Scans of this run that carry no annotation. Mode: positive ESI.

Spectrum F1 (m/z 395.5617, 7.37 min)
95.068	100
376.727	15
96.057	9
94.115	5
335.111	4

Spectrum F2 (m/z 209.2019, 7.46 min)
191.090	100
182.209	54
149.043	35
167.137	27
152.120	22
139.129	21
192.172	14
163.098	13
151.146	13
181.200	8

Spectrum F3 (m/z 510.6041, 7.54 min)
192.097	100
210.130	75
163.118	49
191.090	40
193.103	36
164.124	33
162.111	9
133.085	6
134.091	5
209.123	3

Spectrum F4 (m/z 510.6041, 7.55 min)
210.130	100
491.677	42
192.124	36
191.132	17
193.105	13
163.145	12
510.611	9
211.098	7
490.661	5
493.404	4

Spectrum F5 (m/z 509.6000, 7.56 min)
192.097	100
191.090	80
163.117	57
210.130	49
209.123	45
162.111	29
164.124	21
193.103	21
190.084	9
133.085	8

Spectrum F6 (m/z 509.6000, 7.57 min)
210.145	100
209.125	88
490.708	59
192.102	53
191.106	41
462.657	32
163.122	15
162.109	14
193.122	13
190.106	6

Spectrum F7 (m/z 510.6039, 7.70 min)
192.097	100
210.130	65
163.118	49
191.091	41
193.103	36
164.124	33
162.111	8
133.085	6
134.091	4
150.086	3

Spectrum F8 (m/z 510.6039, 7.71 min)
210.121	100
491.671	43
192.118	36
191.103	17
193.100	13
163.155	12
209.264	8
211.097	7
490.715	5
162.137	4

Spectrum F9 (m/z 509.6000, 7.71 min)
192.097	100
191.091	81
163.118	58
210.130	52
209.123	47
162.111	29
193.103	23
164.124	22
190.084	9
133.085	9

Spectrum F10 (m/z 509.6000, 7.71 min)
210.132	100
209.136	90
490.679	56
192.131	51
191.117	42
462.677	32
163.145	15
162.142	13
193.101	12
190.140	7

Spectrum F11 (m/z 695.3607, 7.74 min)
686.790	100
637.567	26
658.763	18
636.439	14
677.283	10
639.217	6
588.133	6
688.091	6
441.124	6
657.034	5

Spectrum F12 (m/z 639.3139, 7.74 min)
583.251	100
527.188	29
582.249	25
526.186	16
639.315	15
394.092	9
395.093	7
393.088	5
337.025	3
338.028	3

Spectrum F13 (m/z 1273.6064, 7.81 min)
581.246	100
637.308	30
525.181	25
393.087	8
469.107	5
526.159	4
337.028	3
985.546	2
1261.169	2
840.675	2

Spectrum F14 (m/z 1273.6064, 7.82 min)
637.311	100
581.232	36
525.162	11

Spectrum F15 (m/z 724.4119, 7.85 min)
692.641	100
706.580	98
638.312	86
690.727	78
481.405	71
707.648	68
694.462	65
689.632	64
702.249	63
666.324	59

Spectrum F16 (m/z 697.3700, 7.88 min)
637.292	100
659.303	38
688.997	14
688.211	13
660.289	12
625.941	11
638.296	7
658.499	6
679.478	3
668.925	3

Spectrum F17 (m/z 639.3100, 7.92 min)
583.251	100
527.188	37
582.248	22
526.185	18
394.091	11
395.093	10
639.315	10
393.088	7
337.025	5
338.029	5

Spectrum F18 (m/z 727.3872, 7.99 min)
613.271	100
669.335	97
369.184	55
670.339	32
557.208	31
614.276	28
313.121	10
370.187	8
558.212	7
671.341	4

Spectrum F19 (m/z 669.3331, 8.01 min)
369.186	100
613.274	75
557.211	48
313.123	36
669.338	32
614.278	29
181.028	25
370.189	23
558.215	16
283.112	15

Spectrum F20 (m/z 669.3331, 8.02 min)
613.915	100
613.184	59
558.526	46
370.268	18
560.621	3
371.892	2

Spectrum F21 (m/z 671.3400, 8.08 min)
614.276	100
370.188	89
369.185	64
615.278	62
558.213	55
671.341	34
559.215	26
371.190	26
313.122	25
181.027	24

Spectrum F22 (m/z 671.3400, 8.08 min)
614.388	100
613.757	31
615.154	27
558.324	6
370.248	6
369.271	5
557.367	2

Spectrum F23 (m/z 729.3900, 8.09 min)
670.338	100
614.275	75
671.341	42
613.271	28
615.279	25
369.184	24
370.188	21
669.336	19
558.212	10
557.198	9

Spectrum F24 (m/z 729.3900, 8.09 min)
670.370	100
669.405	22
671.343	17

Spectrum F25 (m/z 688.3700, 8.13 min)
671.340	100
670.502	5

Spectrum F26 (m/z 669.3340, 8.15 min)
613.272	100
369.184	98
557.209	54
669.335	47
313.121	29
181.027	16
283.111	10
245.095	7
501.147	4
383.200	3

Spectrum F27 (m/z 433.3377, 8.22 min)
205.106	100
206.112	95
163.118	65
223.139	65
373.317	23
162.111	19
191.113	9
372.311	6
204.100	5
192.097	4

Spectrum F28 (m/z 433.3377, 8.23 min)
223.141	100
401.323	62
400.378	21
415.333	15
373.301	15
205.130	14
206.113	12
414.355	10
372.363	5
163.145	2

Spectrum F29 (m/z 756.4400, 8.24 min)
669.388	100
739.479	30
738.484	10
747.344	8
696.622	5
730.673	4
697.635	4
671.077	4
700.387	3
704.164	2

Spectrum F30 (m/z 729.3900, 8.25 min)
670.422	100
671.419	55
669.416	21
711.779	3
641.206	2

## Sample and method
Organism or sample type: Homo sapiens
Mass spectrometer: LTQ Velos ETD
Clinical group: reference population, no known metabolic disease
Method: LC-MS/MS lipidomics, positive mode
Material: cerebrospinal fluid
Dataset: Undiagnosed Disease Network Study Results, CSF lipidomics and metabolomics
